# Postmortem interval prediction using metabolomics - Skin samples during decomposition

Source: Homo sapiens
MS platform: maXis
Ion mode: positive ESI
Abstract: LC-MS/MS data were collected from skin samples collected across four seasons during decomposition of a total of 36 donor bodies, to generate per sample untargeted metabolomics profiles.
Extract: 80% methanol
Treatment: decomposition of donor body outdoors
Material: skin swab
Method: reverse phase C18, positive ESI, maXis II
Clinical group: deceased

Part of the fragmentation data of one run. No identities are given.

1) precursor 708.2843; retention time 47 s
m/z|Int.
226.0675|108
337.1065|96
365.0558|103
365.1315|1000
366.0889|156
366.1155|403
366.1465|199
375.9636|120
562.7866|125
650.1160|82

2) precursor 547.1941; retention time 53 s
m/z|Int.
217.0673|30
233.0796|124
234.0436|32
234.0890|44
337.0186|66
337.0562|116
337.1024|1000
338.1128|225
339.1031|94
372.9117|28

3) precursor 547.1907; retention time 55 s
m/z|Int.
180.9916|23
197.0295|30
232.8555|23
233.0372|38
233.0821|177
337.1021|1000
338.1104|190
339.0790|23
442.0727|30
501.1384|23

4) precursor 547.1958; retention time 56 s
m/z|Int.
149.0665|38
187.0088|35
233.0508|33
233.0786|154
336.9796|29
337.0280|32
337.1030|1000
338.1058|199
339.0943|49
365.1349|60

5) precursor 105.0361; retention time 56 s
m/z|Int.
105.0309|1000
105.0722|786

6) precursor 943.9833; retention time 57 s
m/z|Int.
337.1039|80
406.7544|112
517.0406|78
539.1882|84
550.9327|82
575.1021|36
628.0786|34
792.7834|62
943.9927|1000

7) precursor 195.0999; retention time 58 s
m/z|Int.
146.0548|108
153.0298|203
193.0205|44
195.0978|1000

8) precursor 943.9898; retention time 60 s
m/z|Int.
199.0924|102
324.9753|75
337.0146|120
337.1131|143
451.4833|111
463.0083|100
562.0633|88
613.1020|100
678.9908|79
943.9995|1000

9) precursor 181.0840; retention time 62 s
m/z|Int.
105.0583|161
105.0746|197
153.1398|142
173.0410|157
177.9854|142
181.0820|1000

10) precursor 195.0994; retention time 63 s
m/z|Int.
79.0665|790
91.0469|872
104.9954|1000
150.1018|616
150.1262|465
151.0373|674
177.1745|349

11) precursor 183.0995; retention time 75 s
m/z|Int.
97.9716|54
125.0639|37
159.9604|93
165.0809|43
167.0435|41
167.0739|48
177.9711|23
177.9912|43
183.0983|1000

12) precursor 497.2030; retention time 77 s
m/z|Int.
298.2354|53
337.0227|125
337.1014|1000
338.0479|61
338.1057|428
339.0323|61
339.1089|53
365.1412|68
424.8372|56
452.9782|60

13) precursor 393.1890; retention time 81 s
m/z|Int.
149.0256|80
167.0673|98
183.0987|205
233.0782|1000
234.0849|161
234.1109|86
297.0159|125
303.0838|86
337.1111|80
365.2377|89

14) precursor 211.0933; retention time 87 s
m/z|Int.
95.0491|181
105.0341|889
123.0919|125
149.0003|159
149.0521|1000
150.0062|221
181.0182|166
194.0866|125

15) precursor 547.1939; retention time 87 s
m/z|Int.
233.0758|202
261.0503|21
337.0117|22
337.1045|1000
338.1046|164
339.1155|73
339.2358|25
339.7082|27
365.1458|21

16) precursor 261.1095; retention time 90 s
m/z|Int.
107.0869|111
125.0908|77
185.1147|81
217.0766|60
221.1559|64
233.0319|89
242.1071|64
247.0923|90
258.7908|61
261.1060|1000

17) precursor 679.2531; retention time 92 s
m/z|Int.
337.1034|517
338.1096|76
339.0920|20
339.1103|20
365.1344|1000
366.0830|29
366.1364|186
367.1522|43

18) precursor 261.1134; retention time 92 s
m/z|Int.
207.1369|1000
219.0576|417

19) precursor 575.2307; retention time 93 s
m/z|Int.
233.0816|111
261.1144|270
321.0295|77
337.1132|432
338.0843|118
338.1092|142
339.0792|80
365.1376|1000
366.1487|256
367.1382|110

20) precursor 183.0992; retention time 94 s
m/z|Int.
136.0782|100
155.0708|94
159.9637|110
161.0163|63
167.0692|68
183.0985|1000

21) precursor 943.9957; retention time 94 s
m/z|Int.
336.2214|70
368.9771|96
426.8408|113
465.9304|64
565.9985|68
707.0105|74
752.8271|68
815.7183|78
895.0919|72
943.9940|1000

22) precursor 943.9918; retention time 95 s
m/z|Int.
249.9262|456
258.0024|351
299.9250|316
424.4765|1000
590.0107|412
635.0894|447
669.5979|307
685.0392|333
755.0560|307
783.0228|351

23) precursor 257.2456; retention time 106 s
m/z|Int.
89.0458|214
91.0771|255
130.0876|244
151.1052|214
163.0688|483
172.1385|192
183.1727|188
197.0112|232
239.1441|1000
241.1648|177

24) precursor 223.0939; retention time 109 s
m/z|Int.
149.0205|104
151.0666|83
165.0515|107
195.9671|75
205.0757|83
206.0776|72
206.1435|87
207.1263|115
223.0934|1000

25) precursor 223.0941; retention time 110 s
m/z|Int.
85.1063|760
105.0287|1000
195.1230|354
199.9664|177
207.1095|519
213.0731|456

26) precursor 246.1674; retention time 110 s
m/z|Int.
107.0829|127
130.0675|95
201.0979|95
203.0240|145
211.1058|116
211.1361|103
227.0528|143
229.0892|101
244.1522|95
246.1664|1000

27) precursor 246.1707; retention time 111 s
m/z|Int.
105.0297|1000
118.9429|821
124.0920|428
165.0855|417
183.0931|619
187.0954|476
194.1311|714
194.1614|560
225.0978|750
229.0947|488

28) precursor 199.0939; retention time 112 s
m/z|Int.
95.0427|94
100.0417|109
105.0239|92
105.0331|87
163.1340|71
165.0482|29
181.0850|219
183.1169|36
183.2169|24
199.0933|1000

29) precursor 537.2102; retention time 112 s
m/z|Int.
221.0794|44
223.0952|71
225.1114|132
337.0991|1000
338.1081|412
339.0986|59
365.1182|89
366.1367|47
519.1050|46
535.1945|58

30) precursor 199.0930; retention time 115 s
m/z|Int.
105.0381|185
169.1175|89
171.1029|71
181.0501|73
181.0900|297
181.1292|104
183.0444|77
183.0816|85
183.1030|110
199.0962|1000

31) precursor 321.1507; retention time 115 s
m/z|Int.
139.0466|867
144.1443|956
145.0879|882
185.0767|794
244.0778|823
246.0665|808
272.9072|838
317.0757|926
319.1283|1000
319.1860|971

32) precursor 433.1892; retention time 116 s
m/z|Int.
148.0643|115
163.0728|151
223.0361|127
223.0848|240
233.0746|1000
234.0804|125
271.1197|158
357.2184|120
405.0280|161
431.2407|122

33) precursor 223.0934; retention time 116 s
m/z|Int.
164.0438|21
164.1326|21
177.0724|59
205.0418|40
205.0865|35
207.0957|58
208.1161|36
223.0938|1000

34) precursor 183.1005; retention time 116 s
m/z|Int.
93.0698|171
97.0607|138
99.0461|103
100.0477|114
125.0632|355
147.0556|118
159.9561|110
159.9751|178
165.0941|492
183.0993|1000

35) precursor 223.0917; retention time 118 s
m/z|Int.
105.0306|56
123.0821|68
140.1576|47
158.0633|41
161.0626|63
161.9214|41
166.9993|44
184.0763|46
187.1211|62
223.0929|1000

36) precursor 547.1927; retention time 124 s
m/z|Int.
127.1254|26
204.1309|22
233.0787|197
303.0656|52
337.1042|1000
338.1050|295
339.1010|32
365.1325|28
366.1128|25
547.1877|39

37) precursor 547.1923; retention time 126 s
m/z|Int.
204.1513|37
233.0776|122
234.0784|25
303.0025|26
303.0833|25
336.9919|34
337.1043|1000
338.1033|186
339.1125|34
365.1348|31

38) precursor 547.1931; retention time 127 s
m/z|Int.
202.1290|30
204.1582|51
233.0736|135
235.0817|27
337.0463|80
337.1005|1000
338.1063|160
339.1060|49
435.1459|23

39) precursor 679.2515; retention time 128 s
m/z|Int.
337.0294|24
337.1055|677
338.1074|115
365.0308|22
365.1339|1000
366.1380|193
367.1411|53

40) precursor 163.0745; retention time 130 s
m/z|Int.
105.0327|200
129.0959|183
163.0732|1000

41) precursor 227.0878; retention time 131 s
m/z|Int.
105.0287|145
149.0588|147
167.0673|209
171.1994|141
173.0863|136
178.0549|123
210.0883|165
211.1008|178
225.1001|145
227.0885|1000

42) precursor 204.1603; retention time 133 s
m/z|Int.
105.0739|158
126.1323|115
151.0829|160
169.0848|200
175.1468|119
185.1071|90
186.1118|90
186.1374|136
187.0587|190
187.0952|1000

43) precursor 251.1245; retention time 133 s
m/z|Int.
186.0813|60
189.0395|57
201.0431|63
207.1043|45
207.1389|60
217.1012|97
229.0467|60
233.2233|67
251.1250|1000

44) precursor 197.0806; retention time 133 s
m/z|Int.
105.0260|67
107.0900|88
123.0699|40
125.0623|67
137.0903|18
151.0389|178
157.9606|70
179.0728|212
181.0849|86
197.0784|1000

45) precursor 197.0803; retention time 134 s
m/z|Int.
105.0315|109
121.0631|129
151.0097|100
151.0409|583
155.0452|113
160.1167|107
166.0807|125
167.0576|102
179.0759|365
197.0776|1000

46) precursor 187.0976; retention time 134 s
m/z|Int.
97.0654|463
99.0057|354
99.0867|435
123.0805|932
123.1154|333
151.0757|912
166.0515|470
169.0838|1000
170.0994|347
181.9464|633

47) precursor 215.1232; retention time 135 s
m/z|Int.
105.0292|113
109.1031|106
139.0697|96
155.0637|139
168.0745|130
170.1257|72
179.0976|96
184.1958|60
189.0492|125
215.1264|1000

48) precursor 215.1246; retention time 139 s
m/z|Int.
91.0549|191
97.0636|148
139.0809|66
153.0920|122
155.0686|184
155.1436|79
167.0085|155
182.0827|138
198.1485|352
215.1232|1000

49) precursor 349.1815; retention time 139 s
m/z|Int.
104.9902|53
149.0085|55
185.0815|73
186.0910|57
187.0725|56
203.0920|49
283.1308|48
315.1218|61
347.1704|48
349.1789|1000

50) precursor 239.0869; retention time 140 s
m/z|Int.
97.1061|307
105.0357|377
109.0858|151
139.0455|274
162.9935|222
163.0385|226
163.0715|481
209.1243|236
221.1254|349
239.0906|1000

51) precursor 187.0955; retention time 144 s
m/z|Int.
86.0632|104
95.0828|103
105.0656|186
123.0816|475
141.0931|221
142.0954|132
151.0761|229
159.1090|93
169.0824|211
187.0938|1000

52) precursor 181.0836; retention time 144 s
m/z|Int.
105.0368|179
121.1084|162
125.1011|88
137.0583|174
149.0256|165
163.0653|176
163.1119|179
181.0830|1000

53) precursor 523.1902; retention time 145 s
m/z|Int.
233.0257|45
237.1115|48
265.1019|48
267.1042|63
311.2563|90
337.0321|109
337.1009|1000
338.1093|287
409.1940|59
504.2847|48

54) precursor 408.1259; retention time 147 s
m/z|Int.
106.0258|221
149.0497|262
225.0411|225
233.0760|303
234.0531|251
250.0670|1000
268.0771|273
311.1431|285
314.0991|213
339.2170|236

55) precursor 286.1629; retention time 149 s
m/z|Int.
126.0628|63
134.0927|85
172.0600|1000
173.0614|142
179.1383|59
181.0553|83
213.1102|97
267.1155|58
284.1510|57
286.1596|752

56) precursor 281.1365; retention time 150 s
m/z|Int.
95.0857|94
105.0354|108
149.1384|100
161.0128|111
163.1359|111
183.1008|92
215.0044|101
245.1283|86
265.1419|175
281.1357|1000

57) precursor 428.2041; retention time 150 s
m/z|Int.
114.0899|168
184.0299|124
184.0736|1000
185.0506|139
207.1013|112
239.0428|156
265.1439|147
341.0953|139
373.0266|171
428.2026|842

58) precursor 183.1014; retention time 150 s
m/z|Int.
95.0755|153
125.0983|212
137.1000|168
154.9894|212
159.9404|511
159.9713|500
161.0565|248
165.0849|197
177.9796|161
183.0988|1000

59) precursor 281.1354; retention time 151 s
m/z|Int.
95.0600|123
95.0878|135
109.0945|139
130.0519|145
196.1112|163
247.2454|129
265.1441|379
265.2560|236
279.1078|141
281.1378|1000

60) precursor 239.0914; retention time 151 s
m/z|Int.
97.1100|172
117.0810|134
117.0921|149
140.0314|152
143.0845|147
163.0769|1000
163.1002|129
169.0185|157
195.1452|129
236.0853|190

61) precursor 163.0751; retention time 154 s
m/z|Int.
105.0345|388
133.0735|55
147.0032|53
147.0446|105
163.0778|1000

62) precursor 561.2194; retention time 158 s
m/z|Int.
213.0395|98
231.0517|203
249.0646|221
337.1016|181
385.1640|49
387.1348|1000
388.1329|162
405.1270|51
405.1563|46
527.1511|54

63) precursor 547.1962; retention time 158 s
m/z|Int.
233.0754|167
234.0813|71
244.0802|25
337.1041|1000
338.0341|38
338.1066|148
339.1093|37
373.1471|34
387.1031|38
387.1422|47

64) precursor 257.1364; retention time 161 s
m/z|Int.
105.0359|98
163.0491|79
179.1414|85
189.1079|112
197.0150|92
207.0204|84
229.0872|83
239.1167|112
248.0679|77
257.1355|1000

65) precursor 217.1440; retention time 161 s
m/z|Int.
105.0188|159
105.0358|330
117.0542|159
131.0086|184
151.0288|165
156.0158|214
173.0766|159
180.1206|204
183.0996|223
217.1445|1000

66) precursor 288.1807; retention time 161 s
m/z|Int.
82.0702|198
128.0735|603
156.0509|241
173.0732|249
174.0784|1000
234.1232|210
236.0959|210
251.1335|191
263.0823|292
270.1422|210

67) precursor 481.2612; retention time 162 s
m/z|Int.
145.0573|94
207.0989|141
220.0971|97
249.1057|146
265.1378|95
285.1197|120
339.1458|111
387.1546|118
461.2296|98
481.2682|1000

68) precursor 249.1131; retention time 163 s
m/z|Int.
129.0707|787
165.0517|620
170.0627|667
176.1222|593
187.1108|574
189.0963|667
215.1350|620
224.9502|824
231.0884|1000
231.1238|620

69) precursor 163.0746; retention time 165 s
m/z|Int.
91.0344|95
105.0338|485
134.0235|101
135.1167|130
163.0714|1000

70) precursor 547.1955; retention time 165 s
m/z|Int.
233.0726|162
289.0947|20
305.1346|24
337.0066|25
337.1042|1000
338.1085|201
339.1152|27
365.1397|40
460.1985|20
545.2031|22

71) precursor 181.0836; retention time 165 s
m/z|Int.
96.8638|160
98.9755|169
116.9880|145
139.9646|125
141.9608|270
142.0336|250
155.0630|110
164.0759|247
165.0686|128
181.0812|1000

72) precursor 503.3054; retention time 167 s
m/z|Int.
89.0589|417
133.0829|1000
177.1075|341
195.1199|184
221.1397|336
265.1069|293
267.1618|391
283.1705|258
399.1356|202
501.1624|202

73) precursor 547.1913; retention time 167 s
m/z|Int.
233.0787|91
268.0791|39
337.0517|135
337.1057|1000
338.1001|284
339.1054|38
365.1375|27
401.1439|26
545.1646|29
545.2063|47

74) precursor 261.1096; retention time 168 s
m/z|Int.
177.0062|67
181.0893|63
183.1041|82
203.0297|90
207.1038|111
207.1573|74
225.1009|87
227.1641|82
238.0041|70
261.1070|1000

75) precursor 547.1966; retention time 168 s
m/z|Int.
85.0251|21
224.0953|26
233.0768|198
265.1444|34
267.1638|24
301.1331|20
337.1053|1000
338.0550|27
338.1064|288
421.1666|22

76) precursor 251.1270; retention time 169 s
m/z|Int.
111.0302|80
135.0729|132
168.9237|103
188.1371|96
215.1048|80
217.0015|80
234.0594|97
241.1531|104
247.0684|85
251.1248|1000

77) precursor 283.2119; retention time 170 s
m/z|Int.
112.0633|48
112.0880|242
113.0910|57
123.0416|292
230.1024|49
247.2417|74
263.0991|60
265.1400|65
265.2477|65
283.2118|1000

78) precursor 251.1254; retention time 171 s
m/z|Int.
117.0940|56
132.0979|66
169.0545|70
179.0626|53
187.0327|63
222.1167|63
232.1412|53
233.1077|60
249.1190|52
251.1242|1000

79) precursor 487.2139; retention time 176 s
m/z|Int.
267.1372|67
267.1585|153
327.1212|84
327.2171|63
330.1634|65
335.0550|75
346.1916|67
355.1698|119
356.0075|67
487.2159|1000

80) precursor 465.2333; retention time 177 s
m/z|Int.
107.0856|239
134.0399|206
145.0461|197
153.1268|1000
258.9807|225
261.1028|189
267.1556|516
295.1023|239
317.1416|271
345.1145|200

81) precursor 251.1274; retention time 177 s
m/z|Int.
105.0307|210
138.0663|210
152.1155|246
185.1115|234
191.1248|206
206.1611|206
209.1311|169
217.0727|190
234.0982|169
251.1251|1000

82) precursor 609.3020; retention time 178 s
m/z|Int.
249.1492|24
267.1539|1000
268.1536|140
319.1057|25
337.1052|32
365.1367|183
367.1342|31
367.1699|23

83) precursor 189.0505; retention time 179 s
m/z|Int.
118.9985|38
162.0474|20
172.0168|20
172.0881|40
183.1197|58
189.0514|1000

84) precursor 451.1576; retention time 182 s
m/z|Int.
109.0269|57
165.0264|70
185.1340|57
188.0916|60
209.0814|61
233.0798|97
317.1293|63
325.0655|57
449.2630|65
451.1548|1000

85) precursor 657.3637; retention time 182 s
m/z|Int.
199.0463|72
209.1073|69
263.0902|75
291.1597|63
314.1699|65
337.0982|74
338.1109|90
339.1090|91
341.1459|79
657.3541|1000

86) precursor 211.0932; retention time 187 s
m/z|Int.
105.0336|36
105.0676|17
109.0988|14
149.0074|15
149.0354|42
149.0603|164
150.0603|36
168.0722|15
178.0622|14
211.0939|1000

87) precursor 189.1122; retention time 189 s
m/z|Int.
99.0835|468
101.0241|566
107.0841|935
111.0487|750
111.0768|783
143.0968|783
143.1125|489
171.1005|1000
172.1090|620
181.0362|511

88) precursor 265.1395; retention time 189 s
m/z|Int.
109.0870|85
111.0827|94
175.0943|95
189.1096|90
191.0689|87
205.0845|86
206.0861|103
209.1116|108
249.1469|113
265.1381|1000

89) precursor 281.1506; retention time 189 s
m/z|Int.
107.0460|667
121.0609|138
133.0575|188
147.0668|103
147.0816|203
148.0817|111
158.9957|185
161.0918|177
187.1081|544
281.1466|1000

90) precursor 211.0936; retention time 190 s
m/z|Int.
81.0274|108
105.0326|234
109.0619|86
135.1166|95
149.0552|845
164.1143|134
166.1221|111
167.0627|108
193.1178|103
211.0918|1000

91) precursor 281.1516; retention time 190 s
m/z|Int.
107.0485|1000
127.1081|210
133.0639|511
148.0329|229
149.1002|199
161.0959|396
169.1646|194
234.1357|183
247.2374|253
264.1585|181

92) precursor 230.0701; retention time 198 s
m/z|Int.
105.0188|233
105.0343|742
149.0576|985
150.0557|461
160.9908|394
178.9970|323
197.0119|403
212.1001|998
213.0999|226
215.0218|1000

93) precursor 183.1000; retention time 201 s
m/z|Int.
95.0800|128
110.0575|89
113.0336|78
131.9750|91
143.0801|104
155.0684|100
159.9766|143
160.9729|93
167.1168|111
183.0970|1000

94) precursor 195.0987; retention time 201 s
m/z|Int.
99.0167|39
105.0339|30
107.0915|42
121.0998|53
133.0961|21
135.1059|20
152.9229|32
159.0826|32
177.0953|30
195.0984|1000

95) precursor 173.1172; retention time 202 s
m/z|Int.
95.0892|155
101.0239|262
109.0785|239
109.1041|167
138.0993|182
150.0217|147
152.0533|132
155.0821|152
161.0780|142
173.1149|1000

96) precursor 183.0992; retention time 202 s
m/z|Int.
91.0542|667
93.0716|637
95.0846|657
100.9953|495
113.0611|556
113.9672|515
119.0896|697
123.0805|859
137.0995|1000
169.0541|515

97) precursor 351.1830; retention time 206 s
m/z|Int.
149.0588|166
235.0922|272
286.2032|151
314.2092|185
333.2079|203
335.2428|198
349.0775|159
349.1672|151
349.1942|293
351.1815|1000

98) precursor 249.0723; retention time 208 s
m/z|Int.
98.9758|159
109.0993|181
129.0517|646
143.0093|195
145.0848|161
155.1009|173
215.0178|190
230.1422|142
245.0249|142
249.0702|1000

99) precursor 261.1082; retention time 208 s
m/z|Int.
97.0751|80
142.0041|78
169.0332|72
182.1849|99
196.1260|93
232.0679|77
244.1796|93
245.1154|80
259.2012|80
261.1060|1000

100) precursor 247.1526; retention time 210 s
m/z|Int.
125.1009|40
143.1089|39
177.0872|44
189.1115|192
197.0269|41
228.2516|40
229.0573|37
229.0924|83
229.1403|1000
230.1448|232
